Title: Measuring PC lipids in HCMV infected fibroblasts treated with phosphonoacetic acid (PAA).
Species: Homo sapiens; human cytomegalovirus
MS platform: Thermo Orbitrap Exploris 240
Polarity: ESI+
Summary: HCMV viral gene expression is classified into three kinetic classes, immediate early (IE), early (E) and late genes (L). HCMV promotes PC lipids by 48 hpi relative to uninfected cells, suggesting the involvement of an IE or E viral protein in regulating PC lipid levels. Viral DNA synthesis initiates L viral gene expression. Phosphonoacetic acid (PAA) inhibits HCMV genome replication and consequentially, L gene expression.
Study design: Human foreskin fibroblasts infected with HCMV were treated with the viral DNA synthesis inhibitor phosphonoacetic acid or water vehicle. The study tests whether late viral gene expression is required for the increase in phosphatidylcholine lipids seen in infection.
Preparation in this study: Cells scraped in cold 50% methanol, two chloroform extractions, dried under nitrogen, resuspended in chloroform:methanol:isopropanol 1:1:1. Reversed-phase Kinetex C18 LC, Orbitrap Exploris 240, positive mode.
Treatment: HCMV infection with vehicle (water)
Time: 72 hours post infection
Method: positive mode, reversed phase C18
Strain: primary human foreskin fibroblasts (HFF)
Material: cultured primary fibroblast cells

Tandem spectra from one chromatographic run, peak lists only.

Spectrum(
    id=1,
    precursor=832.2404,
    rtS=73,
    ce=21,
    peaks={
    832.2401: 100,
    355.0698: 48,
    221.0846: 15,
    299.0624: 12,
    281.0510: 10,
    359.0287: 10,
    503.1074: 9,
    415.0369: 9,
    239.0953: 8,
    429.0887: 8,
    225.0442: 6,
    149.0453: 5,
    556.6744: 5,
    696.3688: 5
}
)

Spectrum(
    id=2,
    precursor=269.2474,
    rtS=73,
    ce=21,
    peaks={
    269.2477: 100,
    215.8708: 44
}
)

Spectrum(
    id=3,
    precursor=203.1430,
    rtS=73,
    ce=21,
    peaks={
    203.1427: 100,
    185.1723: 18,
    161.0953: 15,
    89.0430: 13
}
)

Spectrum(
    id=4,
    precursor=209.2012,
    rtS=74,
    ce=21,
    peaks={
    209.2012: 100,
    209.1535: 12,
    209.1168: 6,
    209.1318: 5,
    209.0602: 4,
    209.0964: 4,
    209.1643: 3,
    208.9558: 3,
    209.0791: 2
}
)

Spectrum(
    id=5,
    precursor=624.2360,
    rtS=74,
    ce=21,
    peaks={
    624.2368: 100,
    239.0949: 84,
    221.0848: 66,
    369.1214: 44,
    295.1028: 42,
    225.0430: 41,
    292.2997: 38,
    295.7018: 36,
    363.1405: 34,
    602.7343: 33,
    69.9889: 32,
    182.8424: 32,
    149.0451: 31
}
)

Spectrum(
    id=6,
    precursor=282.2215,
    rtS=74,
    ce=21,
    peaks={
    282.2220: 100,
    90.9769: 40,
    132.1626: 17,
    118.9677: 17,
    78.1098: 16
}
)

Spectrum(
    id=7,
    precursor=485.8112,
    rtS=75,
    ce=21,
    peaks={
    471.7943: 100,
    363.7884: 69,
    212.9948: 52,
    63.0826: 40
}
)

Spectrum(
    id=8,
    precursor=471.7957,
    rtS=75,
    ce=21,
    peaks={
    471.7947: 100,
    239.0323: 91,
    110.9280: 89,
    362.6970: 86,
    60.0175: 83,
    53.9600: 80,
    93.9975: 78
}
)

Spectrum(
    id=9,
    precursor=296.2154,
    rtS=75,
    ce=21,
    peaks={
    296.2155: 100,
    207.1855: 41,
    125.1074: 26,
    90.9766: 16,
    56.0578: 6,
    257.7741: 6,
    279.9370: 6
}
)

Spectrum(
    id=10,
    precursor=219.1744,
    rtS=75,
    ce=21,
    peaks={
    219.1743: 100,
    114.9236: 5,
    147.8874: 5,
    122.0033: 5
}
)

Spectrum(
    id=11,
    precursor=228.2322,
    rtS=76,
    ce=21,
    peaks={
    228.2321: 100,
    77.3918: 6,
    71.4170: 5,
    96.5118: 5,
    94.4226: 5,
    86.6407: 5,
    92.0047: 5,
    78.1957: 5,
    63.3221: 5,
    73.5218: 5
}
)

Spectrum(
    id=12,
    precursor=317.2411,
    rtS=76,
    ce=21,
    peaks={
    203.0856: 100,
    102.1277: 33,
    53.9693: 17,
    195.2193: 17,
    267.8838: 16,
    139.0748: 15,
    149.1884: 15
}
)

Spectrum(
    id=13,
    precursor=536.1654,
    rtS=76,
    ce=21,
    peaks={
    536.1666: 100,
    299.0611: 48,
    281.0518: 36,
    303.3060: 23,
    192.1245: 23
}
)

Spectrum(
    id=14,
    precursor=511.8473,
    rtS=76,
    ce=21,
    peaks={
    216.0076: 100,
    226.1606: 91,
    126.0774: 87,
    251.8623: 80,
    408.8210: 77,
    339.7750: 76
}
)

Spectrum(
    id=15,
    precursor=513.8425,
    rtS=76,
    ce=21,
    peaks={
    228.1753: 100,
    342.3652: 92,
    273.9578: 87,
    261.0956: 83
}
)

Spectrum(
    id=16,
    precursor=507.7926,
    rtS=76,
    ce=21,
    peaks={
    507.7913: 100,
    324.0233: 52,
    198.8917: 46,
    350.7173: 45,
    158.1699: 42
}
)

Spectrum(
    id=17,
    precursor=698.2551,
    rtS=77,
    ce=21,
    peaks={
    698.2551: 100,
    239.0949: 48,
    295.1031: 46,
    221.0836: 35,
    87.0122: 18,
    267.0139: 16,
    370.2202: 16,
    606.3696: 16,
    260.1837: 15,
    507.2986: 15,
    334.3659: 15,
    372.0155: 14,
    105.0330: 14,
    181.1024: 14
}
)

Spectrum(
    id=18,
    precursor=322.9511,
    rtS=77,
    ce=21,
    peaks={
    322.9512: 100,
    89.6717: 62,
    53.3536: 58,
    69.6653: 58,
    239.7773: 52,
    66.7348: 51,
    153.5104: 51,
    216.5767: 50,
    139.9655: 49,
    99.1890: 49,
    98.6921: 48,
    104.4719: 47,
    149.6107: 47,
    70.5794: 46
}
)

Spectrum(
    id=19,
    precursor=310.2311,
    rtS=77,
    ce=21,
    peaks={
    202.0777: 100,
    310.2314: 89,
    207.1858: 54,
    125.1075: 44,
    203.0842: 17,
    63.9799: 16,
    174.9017: 16,
    238.0502: 15,
    127.0879: 14
}
)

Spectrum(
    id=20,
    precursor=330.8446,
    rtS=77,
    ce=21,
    peaks={
    202.0776: 100,
    173.0278: 16,
    273.0945: 16,
    87.9831: 15,
    80.0195: 15,
    80.0462: 14,
    145.0642: 13
}
)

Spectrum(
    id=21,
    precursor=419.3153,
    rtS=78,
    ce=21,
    peaks={
    202.0779: 100,
    203.0847: 19,
    132.8847: 17,
    68.0510: 16,
    83.0626: 14,
    96.0549: 14,
    133.9502: 14,
    139.8352: 14
}
)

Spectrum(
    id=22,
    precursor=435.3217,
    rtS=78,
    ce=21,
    peaks={
    202.0777: 100,
    253.8241: 20,
    63.0895: 18,
    203.0839: 18,
    58.0790: 18
}
)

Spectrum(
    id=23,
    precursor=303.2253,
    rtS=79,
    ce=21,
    peaks={
    202.0779: 100,
    102.1279: 35,
    203.0835: 17,
    114.0384: 15,
    119.1380: 14
}
)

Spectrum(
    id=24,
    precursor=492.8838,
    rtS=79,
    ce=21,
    peaks={
    102.1277: 100,
    202.0783: 43,
    492.8833: 16,
    158.9646: 12,
    203.0813: 9,
    274.3097: 8,
    79.0383: 8,
    138.8518: 7,
    106.0218: 7,
    304.0392: 7,
    91.9577: 7
}
)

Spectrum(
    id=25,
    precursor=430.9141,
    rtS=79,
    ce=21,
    peaks={
    202.0775: 100,
    98.9843: 35,
    158.9637: 31,
    51.0764: 14,
    418.3742: 14,
    291.8078: 13,
    52.0049: 13
}
)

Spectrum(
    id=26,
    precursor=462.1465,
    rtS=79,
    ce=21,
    peaks={
    202.0773: 100,
    203.0837: 27,
    159.9355: 20,
    58.0829: 18,
    188.0298: 18
}
)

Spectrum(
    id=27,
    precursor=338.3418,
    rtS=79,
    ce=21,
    peaks={
    338.3419: 100,
    202.0778: 59,
    203.0856: 16,
    317.8833: 15,
    220.7972: 14,
    235.7563: 13,
    109.9873: 13,
    72.0387: 13,
    316.0347: 12,
    134.0238: 12
}
)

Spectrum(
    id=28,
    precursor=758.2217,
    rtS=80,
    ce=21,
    peaks={
    758.2211: 100,
    299.0615: 27,
    359.0286: 14,
    281.0513: 13,
    415.0363: 12,
    149.0446: 11,
    355.0696: 11,
    429.0886: 10,
    503.1049: 9,
    341.0178: 9,
    221.0846: 7,
    239.0953: 7,
    225.0429: 5,
    344.9762: 4
}
)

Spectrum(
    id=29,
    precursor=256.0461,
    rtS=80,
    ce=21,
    peaks={
    256.0457: 100,
    194.0094: 52,
    154.8795: 7,
    98.0224: 7,
    71.0764: 7,
    232.1005: 7,
    153.2004: 7,
    223.8199: 7,
    166.0163: 7,
    213.0594: 7,
    230.8819: 6,
    213.7987: 6
}
)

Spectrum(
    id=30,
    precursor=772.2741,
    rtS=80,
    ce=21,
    peaks={
    772.2744: 100,
    239.0962: 63,
    369.1222: 56,
    221.0840: 55,
    476.8240: 53,
    92.0911: 53,
    177.9691: 49,
    710.8453: 48,
    538.5665: 45,
    172.2052: 44,
    649.0223: 42
}
)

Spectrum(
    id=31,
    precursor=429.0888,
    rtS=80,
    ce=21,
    peaks={
    429.0891: 100,
    359.0288: 82,
    208.9535: 44,
    341.0169: 41,
    98.9843: 38,
    192.1819: 33,
    280.1962: 30,
    262.2343: 29,
    89.0879: 24,
    121.0223: 24
}
)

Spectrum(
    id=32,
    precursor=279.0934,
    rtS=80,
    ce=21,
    peaks={
    149.0231: 100,
    279.0917: 50,
    167.0340: 30,
    201.0714: 9,
    147.8969: 9,
    275.8017: 9,
    80.9478: 8,
    100.0258: 8
}
)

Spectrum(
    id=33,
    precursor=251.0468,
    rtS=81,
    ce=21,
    peaks={
    251.0472: 100,
    223.0751: 24,
    98.9842: 21,
    59.0494: 16,
    50.9337: 15,
    176.1114: 15,
    108.0596: 15,
    124.1092: 14,
    71.9254: 14,
    90.0559: 13
}
)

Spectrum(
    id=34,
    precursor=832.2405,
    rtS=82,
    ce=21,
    peaks={
    832.2399: 100,
    355.0695: 47,
    299.0615: 18,
    221.0845: 11,
    359.0276: 8,
    281.0514: 8,
    239.0951: 7,
    415.0361: 7,
    225.0438: 6,
    429.0891: 5,
    167.0557: 5,
    417.5003: 5,
    285.0092: 5,
    625.9021: 5
}
)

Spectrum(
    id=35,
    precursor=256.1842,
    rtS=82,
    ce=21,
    peaks={
    256.1840: 100,
    194.0094: 11,
    104.1226: 2,
    142.1051: 2,
    199.8333: 2,
    84.0592: 2
}
)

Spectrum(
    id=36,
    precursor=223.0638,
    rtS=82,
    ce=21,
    peaks={
    223.0631: 100,
    149.0233: 39,
    150.9176: 19,
    205.1229: 18,
    115.0141: 18,
    180.1701: 18,
    75.9749: 16,
    109.9901: 16,
    101.9440: 14
}
)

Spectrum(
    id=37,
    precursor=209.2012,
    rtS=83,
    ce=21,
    peaks={
    209.2012: 100,
    107.8963: 3,
    156.9658: 2,
    98.0868: 2,
    176.2227: 2
}
)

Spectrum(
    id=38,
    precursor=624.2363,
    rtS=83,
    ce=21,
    peaks={
    624.2378: 100,
    221.0849: 92,
    225.0443: 76,
    295.1022: 58,
    239.0941: 56,
    293.3332: 46,
    548.8037: 43,
    149.0434: 42,
    327.8655: 41,
    185.9269: 39,
    73.0881: 38
}
)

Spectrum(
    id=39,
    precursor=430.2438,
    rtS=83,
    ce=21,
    peaks={
    158.9639: 100,
    98.9843: 83,
    130.1040: 52,
    247.2022: 50,
    411.1404: 50,
    51.0681: 49,
    136.0098: 48,
    174.1856: 43
}
)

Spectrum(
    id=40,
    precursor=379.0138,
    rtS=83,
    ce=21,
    peaks={
    203.0849: 100,
    76.1025: 23,
    103.9614: 21,
    121.1612: 21,
    320.2347: 21,
    271.0865: 18
}
)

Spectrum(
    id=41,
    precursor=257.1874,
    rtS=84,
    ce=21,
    peaks={
    257.1873: 100,
    203.0851: 63,
    73.9766: 11,
    63.0929: 11,
    183.0326: 9
}
)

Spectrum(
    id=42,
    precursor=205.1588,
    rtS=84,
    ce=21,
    peaks={
    205.1586: 100,
    149.0233: 39,
    57.0699: 12,
    130.0917: 10,
    130.0431: 9
}
)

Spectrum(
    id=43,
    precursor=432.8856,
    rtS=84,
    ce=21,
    peaks={
    98.9843: 100,
    342.9412: 58,
    273.5360: 58,
    61.2786: 56,
    94.2513: 56,
    100.7466: 54,
    66.4989: 54,
    52.1665: 53,
    50.1187: 51
}
)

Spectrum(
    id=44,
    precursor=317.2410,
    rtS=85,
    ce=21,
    peaks={
    102.1277: 100,
    196.9778: 91,
    236.0222: 82,
    228.8904: 74
}
)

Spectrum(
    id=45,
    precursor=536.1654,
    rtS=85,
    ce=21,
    peaks={
    203.0853: 100,
    536.1649: 54,
    281.0514: 27,
    299.0621: 20,
    441.9258: 20,
    371.0902: 17,
    359.0303: 17,
    85.9095: 17,
    80.0977: 14
}
)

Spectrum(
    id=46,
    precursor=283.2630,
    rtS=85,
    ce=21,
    peaks={
    283.2631: 100,
    248.2006: 25
}
)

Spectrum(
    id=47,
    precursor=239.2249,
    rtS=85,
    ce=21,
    peaks={
    102.1278: 100,
    203.0857: 55,
    156.0489: 7,
    65.9807: 7
}
)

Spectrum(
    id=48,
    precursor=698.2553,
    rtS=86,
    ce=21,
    peaks={
    698.2557: 100,
    221.0846: 53,
    369.1214: 42,
    239.0949: 36,
    225.0435: 33,
    295.1031: 24,
    299.0611: 20,
    281.0506: 20,
    685.3689: 19,
    426.8663: 19,
    512.1699: 19,
    185.8871: 18,
    122.8521: 17,
    110.0289: 17
}
)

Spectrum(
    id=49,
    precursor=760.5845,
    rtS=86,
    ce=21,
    peaks={
    299.0606: 100,
    301.0599: 66,
    281.0519: 52,
    300.0619: 46,
    417.0359: 43,
    149.0450: 42,
    184.0736: 39,
    239.0950: 36,
    505.1061: 34,
    760.5849: 31,
    357.0679: 28,
    355.0692: 26,
    359.0285: 25,
    225.0440: 24
}
)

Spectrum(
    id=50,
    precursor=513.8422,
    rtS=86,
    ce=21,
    peaks={
    203.0855: 100,
    420.0788: 18,
    219.9297: 18,
    287.0927: 16,
    162.8916: 15
}
)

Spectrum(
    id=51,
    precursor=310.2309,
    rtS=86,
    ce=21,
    peaks={
    310.2317: 100,
    203.0852: 80,
    80.9480: 42,
    207.1855: 25,
    125.1073: 23,
    82.9449: 17,
    124.0529: 15,
    241.9875: 11,
    244.1147: 11
}
)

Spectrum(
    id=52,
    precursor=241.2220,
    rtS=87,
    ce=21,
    peaks={
    102.1277: 100,
    190.7695: 16,
    210.8531: 15,
    150.9967: 15,
    93.9191: 15,
    59.0755: 15,
    162.9063: 14,
    86.0952: 14
}
)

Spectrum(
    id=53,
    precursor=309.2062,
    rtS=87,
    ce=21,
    peaks={
    203.0851: 100,
    80.9477: 98,
    82.9449: 38,
    309.2061: 35,
    61.9730: 22,
    58.9887: 19,
    237.1380: 19,
    77.9822: 17,
    60.0119: 17,
    212.2233: 16
}
)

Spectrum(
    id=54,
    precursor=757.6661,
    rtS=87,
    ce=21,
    peaks={
    299.0618: 100,
    503.1078: 61,
    281.0514: 51,
    429.0890: 49,
    415.0372: 48,
    359.0289: 48,
    355.0699: 38,
    149.0449: 25,
    167.0556: 20,
    221.0846: 19,
    225.0436: 18,
    239.0953: 14,
    385.9078: 10,
    96.9339: 10
}
)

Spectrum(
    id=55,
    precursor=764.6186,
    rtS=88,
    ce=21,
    peaks={
    548.6100: 100,
    606.5659: 59,
    448.6813: 53,
    102.1278: 51,
    601.1490: 49,
    514.7612: 48,
    435.4970: 46
}
)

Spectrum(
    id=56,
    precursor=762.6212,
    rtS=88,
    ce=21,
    peaks={
    548.6102: 100,
    546.6137: 65,
    390.2729: 39,
    361.0248: 39,
    513.2715: 38,
    620.2737: 36,
    320.8550: 35,
    490.9391: 35,
    112.9651: 35,
    86.0788: 34,
    154.8126: 33,
    648.1757: 32,
    81.0183: 29
}
)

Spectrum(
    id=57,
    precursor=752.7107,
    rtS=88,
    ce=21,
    peaks={
    202.0898: 100,
    405.4455: 77,
    82.9448: 72,
    80.9479: 62,
    370.3030: 61,
    586.5363: 58
}
)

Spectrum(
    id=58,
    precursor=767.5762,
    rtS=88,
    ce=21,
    peaks={
    203.0849: 100,
    606.5696: 54,
    608.5645: 46,
    490.6532: 35,
    488.6539: 21,
    258.8164: 19,
    192.8427: 18,
    443.8262: 18,
    350.1181: 18,
    80.9480: 18,
    164.8495: 17,
    127.0097: 17,
    254.8225: 17,
    281.8077: 17
}
)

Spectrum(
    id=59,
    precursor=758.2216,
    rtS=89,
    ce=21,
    peaks={
    758.2214: 100,
    299.0614: 29,
    355.0697: 15,
    429.0887: 15,
    359.0284: 14,
    281.0515: 13,
    415.0359: 10,
    503.1082: 10,
    149.0448: 7,
    239.0948: 7,
    341.0193: 6,
    221.0845: 6,
    225.0430: 6,
    285.0092: 4
}
)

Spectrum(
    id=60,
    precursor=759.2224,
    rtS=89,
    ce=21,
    peaks={
    759.2224: 100,
    299.0620: 17,
    203.0862: 15,
    300.0615: 11,
    281.0513: 10,
    149.0449: 8,
    355.0711: 8,
    359.0295: 7,
    546.6128: 7,
    356.0706: 7,
    504.1090: 7,
    221.0846: 6,
    415.0377: 6,
    429.0888: 6
}
)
